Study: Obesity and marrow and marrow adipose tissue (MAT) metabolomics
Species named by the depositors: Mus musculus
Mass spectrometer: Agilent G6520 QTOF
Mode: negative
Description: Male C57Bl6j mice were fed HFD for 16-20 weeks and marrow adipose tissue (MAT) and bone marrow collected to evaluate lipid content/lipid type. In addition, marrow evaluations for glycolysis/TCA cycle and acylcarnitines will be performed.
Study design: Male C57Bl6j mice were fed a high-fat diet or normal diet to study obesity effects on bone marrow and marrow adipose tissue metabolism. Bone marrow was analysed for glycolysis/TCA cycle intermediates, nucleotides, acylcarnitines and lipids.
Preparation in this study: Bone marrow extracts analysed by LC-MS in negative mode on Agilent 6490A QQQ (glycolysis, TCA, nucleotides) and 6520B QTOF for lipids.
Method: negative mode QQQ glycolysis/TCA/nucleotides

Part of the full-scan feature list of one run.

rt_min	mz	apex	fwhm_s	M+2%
19.39	466.028	2.7e3	11	-
19.48	669.100	3.0e3	11	-
19.51	134.895	3.6e3	50	-
19.54	364.891	5.1e3	30	-
19.61	312.908	3.4e3	34	-
19.63	233.926	4.8e3	32	-
19.63	133.015	3.8e3	8	-
19.66	310.904	4.3e3	31	-
19.66	162.840	3.3e3	34	-
19.67	292.893	4.6e3	31	-
19.67	325.020	4.4e3	26	-
19.74	286.914	2.0e4	32	-
19.74	336.901	5.1e3	32	-
19.76	463.270	3.0e3	144	-
19.76	366.890	2.6e3	30	-
19.79	232.926	2.9e4	33	-
19.82	288.912	9.8e3	32	-
19.84	160.843	3.4e3	34	-
19.86	287.914	3.4e3	32	-
19.97	430.974	5.2e3	10	19
19.99	394.953	7.8e3	10	19
19.99	456.969	2.7e3	11	-
20.01	360.983	5.1e3	11	-
20.01	177.042	2.7e3	12	-
20.02	275.019	5.1e5	10	2
20.02	316.975	5.0e4	8	7
20.02	574.992	2.0e4	7	10
20.02	378.993	5.6e3	12	-
20.02	634.958	3.9e3	7	16
20.02	257.009	3.0e3	12	-
20.04	551.045	1.4e5	7	5
20.04	573.026	9.6e3	9	-
20.04	352.998	9.2e3	8	-
20.04	454.920	2.7e3	10	-
20.04	312.974	2.7e3	15	-
20.06	579.040	2.8e3	5	-
20.07	303.014	1.1e4	6	-
20.07	333.026	3.1e3	7	-
20.07	521.034	3.0e3	5	-
20.09	245.009	8.5e3	7	-
20.11	297.001	2.4e4	13	-
20.11	247.042	1.7e4	4	-
20.11	346.058	1.1e4	4	-
20.11	362.053	1.1e4	4	-
20.11	162.840	1.0e4	5	-
20.11	160.843	1.0e4	6	-
20.11	259.024	8.5e3	4	-
20.11	289.035	7.1e3	6	-
20.11	229.013	6.6e3	4	-
20.11	164.837	3.4e3	6	-
20.11	330.982	2.7e3	6	-
20.12	197.809	3.2e3	9	-
20.14	232.926	1.6e4	7	-
20.14	286.914	1.1e4	6	44
20.14	117.020	2.7e3	7	-
20.16	336.901	3.3e3	9	-
20.16	233.926	2.6e3	8	-
20.17	173.009	1.2e4	22	-
20.17	312.909	2.6e3	9	48
20.17	195.812	2.6e3	8	-
20.21	214.998	2.9e3	19	-
20.24	295.998	4.8e3	22	-
20.24	374.973	3.5e3	12	-
20.26	129.020	9.4e3	21	-
20.26	293.999	9.0e3	22	-
20.26	85.030	3.0e3	19	-
20.27	191.021	4.6e5	20	2
20.27	111.009	4.6e4	21	-
20.27	197.041	2.5e4	20	-
20.29	294.995	3.5e4	22	-
20.29	147.031	4.9e3	19	-
20.29	116.027	3.1e3	20	-
20.29	87.010	3.0e3	18	-
20.30	425.095	3.1e3	21	-
20.32	411.080	8.9e3	23	13
20.34	780.025	3.5e3	13	-
20.35	742.073	5.8e5	12	6
20.35	620.024	3.4e5	12	5
20.35	764.053	3.1e4	15	8
20.35	309.508	2.9e4	12	-
20.35	753.064	7.9e3	10	-
20.35	134.047	2.7e3	12	-
20.37	802.038	9.6e3	14	-
20.37	484.967	2.7e3	12	-
20.39	820.049	5.5e3	14	-
20.39	642.005	3.5e3	14	-
20.45	372.973	2.8e4	23	-
20.45	371.976	7.0e3	23	-
20.54	196.978	4.0e3	8	-
20.57	226.943	4.2e3	7	-
20.57	160.843	3.8e3	42	-
20.57	351.002	2.8e3	10	-
20.59	184.986	2.8e4	8	-
20.59	162.839	4.0e3	40	-
20.59	288.954	3.8e3	4	-
20.59	197.809	3.2e3	45	-
20.59	195.812	2.7e3	45	-
20.60	206.969	3.5e3	8	-
20.67	154.948	6.3e3	18	-
20.75	461.271	8.4e3	96	-
20.80	154.953	7.7e3	6	-
20.82	488.286	3.5e3	58	-
20.90	287.914	3.8e3	41	-
20.90	463.269	3.5e3	58	-
20.95	234.923	5.1e3	41	-
20.98	208.935	2.1e4	44	-
20.98	433.298	3.5e3	465	-
20.98	366.889	3.2e3	34	-
21.00	330.922	2.6e3	104	-
21.02	232.926	3.2e4	43	-
21.02	233.926	5.5e3	43	-
21.02	462.271	2.7e3	58	-
21.03	487.285	9.2e3	94	-
21.03	325.020	3.8e3	35	-
21.05	310.904	4.9e3	41	-
21.07	286.913	2.1e4	43	-
21.08	288.911	1.0e4	39	-
21.08	210.933	9.1e3	43	-
21.10	292.893	5.4e3	40	-
21.13	364.891	6.1e3	40	-
21.17	407.283	3.1e3	172	-
21.23	400.909	8.5e3	14	17
21.23	234.918	5.1e3	17	-
21.23	478.886	3.3e3	15	23
21.23	361.038	3.0e3	14	-
21.25	174.951	4.0e3	14	-
21.25	188.960	2.8e3	11	-
21.27	78.960	3.4e4	9	-
21.27	226.943	2.4e4	11	6
21.27	156.938	1.0e4	12	-
21.28	166.976	8.7e4	9	2
21.28	334.959	3.8e4	7	-
21.28	244.954	3.6e4	12	-
21.28	148.965	1.9e4	10	-
21.28	376.916	7.9e3	7	9
21.28	394.926	7.4e3	7	-
21.28	246.947	6.6e3	6	-
21.28	436.883	3.1e3	6	-
21.32	322.932	2.6e4	16	13
21.33	382.899	3.0e3	17	-
21.40	525.983	2.7e3	12	-
21.42	853.055	3.5e4	7	9
21.42	448.006	1.8e4	11	-
21.42	875.037	5.0e3	8	-
21.43	426.025	5.9e5	9	3
21.43	504.002	3.7e4	9	9
21.43	485.988	6.4e3	10	11
21.43	346.058	3.2e3	10	-
21.45	581.979	7.2e3	7	16
21.45	483.983	5.4e3	11	-
21.47	449.008	2.7e3	12	-
21.48	372.973	4.4e3	12	-
21.60	209.936	2.6e3	27	-
21.61	232.926	3.1e4	25	-
21.61	286.914	2.0e4	23	52
21.61	366.890	3.0e3	17	-
21.63	325.021	3.0e3	17	-
21.68	743.057	1.2e4	9	8
21.68	162.840	2.6e3	19	-
21.70	210.933	8.8e3	28	-
21.70	309.509	4.7e3	8	-
21.71	310.904	4.7e3	20	-
21.71	160.843	2.9e3	19	-
21.75	364.891	5.3e3	19	-
21.75	233.926	5.0e3	25	-
21.76	850.133	8.1e3	13	14
21.80	424.563	2.9e3	13	-
21.85	372.973	4.1e3	12	14
21.86	338.991	2.0e5	9	-
21.86	398.958	1.6e4	9	-
21.86	360.973	1.1e4	10	-
21.86	345.011	1.1e4	9	-
21.86	458.926	5.9e3	7	-
21.88	344.000	4.6e3	9	-
22.00	541.504	3.0e3	14	-
22.00	453.538	3.0e3	13	-
22.01	832.074	3.3e4	12	17
22.01	850.083	7.6e3	9	48
22.01	407.552	3.7e3	11	-
22.03	808.125	9.4e5	10	11
22.03	403.559	3.1e5	11	-
22.03	830.106	4.1e4	12	-
22.03	433.542	3.5e4	12	-
22.03	472.531	1.3e4	12	-
22.03	511.520	6.9e3	12	-
22.03	910.048	6.2e3	10	26
22.03	846.077	5.0e3	12	37
22.03	502.516	4.1e3	12	-
22.03	134.048	2.8e3	11	-
22.05	414.550	8.8e3	13	-
22.05	890.074	3.4e3	12	32
22.05	728.157	2.7e3	11	-
22.06	473.531	3.4e3	14	-
22.06	816.110	2.6e3	13	-
22.08	665.047	3.2e3	7	-
22.15	760.084	3.3e3	11	-
22.20	798.096	2.7e3	10	-
22.21	776.113	1.6e4	11	-
22.21	387.554	1.3e4	10	-
22.21	291.086	3.8e3	12	-
22.21	758.068	3.0e3	12	-
22.21	380.547	2.6e3	9	-
22.23	501.986	4.0e3	10	-
22.24	442.021	4.1e5	10	3
22.24	519.998	2.5e4	10	9
22.24	885.047	1.7e4	8	8
22.24	597.975	9.1e3	8	14
22.24	412.536	2.8e3	11	-
22.26	766.112	2.1e4	15	12
22.26	464.002	1.6e4	11	5
22.26	382.552	1.1e4	14	-
22.26	907.028	2.9e3	7	-
22.31	343.998	3.9e3	15	-
22.33	414.543	5.0e3	10	-
22.54	744.088	5.6e4	10	8
22.54	371.541	2.9e4	9	-
22.54	766.085	7.6e3	9	-
22.56	786.045	2.9e3	9	-
22.66	366.891	2.7e3	54	-
22.68	325.021	2.7e3	63	45
22.69	288.912	9.0e3	39	-
22.76	162.840	1.3e4	7	-
22.76	164.837	4.2e3	7	-
22.81	485.991	4.0e3	8	-
22.83	426.024	4.7e4	9	3
22.83	184.987	3.8e3	7	-
22.86	448.007	4.0e3	10	-
22.92	406.545	4.3e3	9	-
22.99	160.843	5.3e4	10	-
22.99	255.823	6.4e3	39	99
22.99	403.558	3.0e3	6	-
23.01	162.840	5.6e4	6	-
23.01	197.809	2.7e4	15	-
23.01	195.812	2.2e4	10	-
23.01	164.837	1.8e4	7	-
23.01	199.806	1.3e4	35	-
23.01	808.121	5.5e3	8	14
23.01	158.847	3.6e3	10	-
23.01	201.804	2.7e3	34	-
23.12	297.824	4.0e3	41	-
23.31	299.822	3.7e3	39	23
23.39	170.834	1.3e4	39	-
23.39	172.831	9.7e3	39	-
23.39	168.837	7.2e3	39	-
23.39	128.036	5.8e3	60	-
23.39	219.847	3.7e3	39	-
23.39	221.843	2.8e3	39	-
23.57	191.021	5.6e3	19	-
23.60	527.972	1.5e4	18	-
23.62	565.946	2.8e3	18	-
23.62	549.953	2.6e3	16	-
23.64	543.945	5.8e3	19	-
23.65	505.991	1.1e5	17	4
23.65	547.947	3.1e3	16	-
23.82	219.846	3.0e3	43	-
24.07	160.843	3.4e4	33	-
24.07	162.840	3.2e4	32	37
24.07	197.809	1.7e4	32	52
24.07	195.812	1.4e4	32	-
24.07	255.823	5.6e3	38	84
24.18	325.185	5.4e3	9	-
24.18	311.170	4.1e3	7	-
24.18	299.821	2.7e3	38	-
24.23	297.824	4.2e3	34	-
24.38	521.986	7.8e4	17	4
24.40	543.966	1.2e4	17	-
24.40	581.942	3.3e3	16	-
24.42	191.021	4.4e3	22	-
24.43	442.019	5.3e3	22	-
24.43	559.938	5.2e3	18	10
24.68	174.829	4.9e3	86	-
25.01	299.822	2.6e3	55	-
26.34	396.867	4.2e3	109	-
26.46	601.952	4.1e3	17	-
26.54	336.900	8.6e3	220	-
26.56	314.908	2.6e3	120	-
26.59	330.921	3.0e3	163	-
26.97	462.272	3.0e3	73	-
27.00	230.987	2.9e3	159	-
27.02	330.979	4.0e3	34	-
27.07	461.271	9.6e3	100	-
27.07	380.978	5.6e3	21	-
27.07	407.282	4.6e3	66	-
27.07	444.974	3.1e3	15	-
27.09	487.285	1.2e4	102	-
27.09	515.287	2.6e3	24	-
27.10	430.975	3.5e3	21	-
27.12	248.974	6.5e4	31	-
27.12	433.298	5.9e3	80	-
27.12	444.243	3.0e3	84	-
27.14	503.278	4.3e3	109	-
27.15	489.281	6.2e3	104	-
27.17	501.269	2.7e3	106	-
27.19	463.270	4.4e3	91	-
27.24	421.228	8.6e3	14	-
27.25	265.149	4.5e3	13	-
27.25	488.285	3.9e3	100	-
27.32	297.154	3.1e3	13	-
27.32	241.218	2.7e3	11	-
27.35	255.234	1.7e4	22	-
27.35	293.180	3.0e3	13	-
27.38	311.170	8.0e3	12	-
27.42	325.186	5.3e3	16	13
27.43	621.323	2.7e3	15	49
27.45	585.344	2.8e3	13	19
27.72	345.092	3.5e3	95	-
28.06	330.921	2.7e3	91	-
28.23	274.053	2.6e3	88	-
28.45	170.834	6.2e4	10	77
28.45	174.829	2.5e4	10	-
28.45	255.824	1.0e4	11	-
28.45	299.822	6.7e3	9	19
28.45	128.036	3.9e3	10	-
28.46	172.959	1.1e5	8	-
28.46	168.837	3.8e4	11	-
28.46	154.948	3.6e4	8	-
28.46	288.911	2.3e4	8	-
28.46	364.891	2.2e4	7	47
28.46	173.959	1.1e4	8	-
28.46	174.957	1.0e4	7	-
28.46	257.821	9.4e3	11	35
28.46	297.825	8.7e3	8	-
28.46	287.914	7.9e3	8	-
28.46	219.847	5.7e3	12	69
28.46	442.870	5.7e3	6	55
28.46	502.835	4.4e3	6	60
28.46	136.937	4.3e3	8	-
28.46	290.898	3.8e3	6	-
28.46	230.917	3.1e3	8	-
28.46	161.843	2.7e3	7	-
28.48	232.926	1.2e5	7	-
28.48	160.843	9.6e4	7	-
28.48	162.840	9.3e4	7	31
28.48	197.809	7.3e4	7	-
28.48	195.812	5.6e4	7	-
28.48	286.914	5.0e4	8	-
28.48	292.893	4.7e4	7	-
28.48	199.806	3.6e4	7	-
28.48	370.871	3.5e4	7	23
28.48	310.904	2.9e4	7	24
28.48	346.880	2.9e4	7	53
28.48	490.806	2.3e4	6	37
28.48	430.838	2.2e4	6	27
28.48	550.772	2.1e4	6	39
28.48	412.827	2.0e4	6	26
28.48	233.926	1.9e4	7	-
28.48	424.858	1.7e4	6	54
28.48	352.860	1.7e4	7	21
28.48	234.924	1.6e4	8	-
28.48	628.750	1.5e4	6	43
28.48	293.893	9.3e3	7	-
28.48	294.891	8.6e3	7	-
28.48	201.803	8.0e3	7	-
28.48	670.707	6.8e3	6	55
28.48	176.827	5.8e3	11	-
28.48	158.848	5.3e3	7	-
28.48	155.948	3.6e3	8	-
28.48	240.971	3.6e3	6	-
28.48	448.849	3.3e3	6	36
28.48	193.817	3.2e3	7	-
28.48	521.988	3.1e3	8	-
28.48	690.715	3.1e3	6	-
28.48	217.004	3.1e3	5	-
28.48	156.947	3.0e3	8	-
28.48	808.122	2.7e3	7	23
28.48	410.820	2.7e3	7	-
28.50	748.684	1.0e4	6	54
28.50	808.650	8.2e3	6	63
28.50	688.716	6.8e3	6	-
28.50	508.815	5.4e3	6	31
28.50	868.617	4.1e3	5	58
28.50	166.835	3.1e3	9	-
28.50	1006.562	3.0e3	5	74
28.51	168.990	3.0e3	20	-
28.66	345.091	4.1e3	149	-
29.36	330.977	2.6e3	74	-
29.41	327.019	2.7e3	229	-
29.72	421.228	2.8e3	137	-
29.79	330.922	2.7e3	254	-
29.99	249.031	6.1e3	18	-
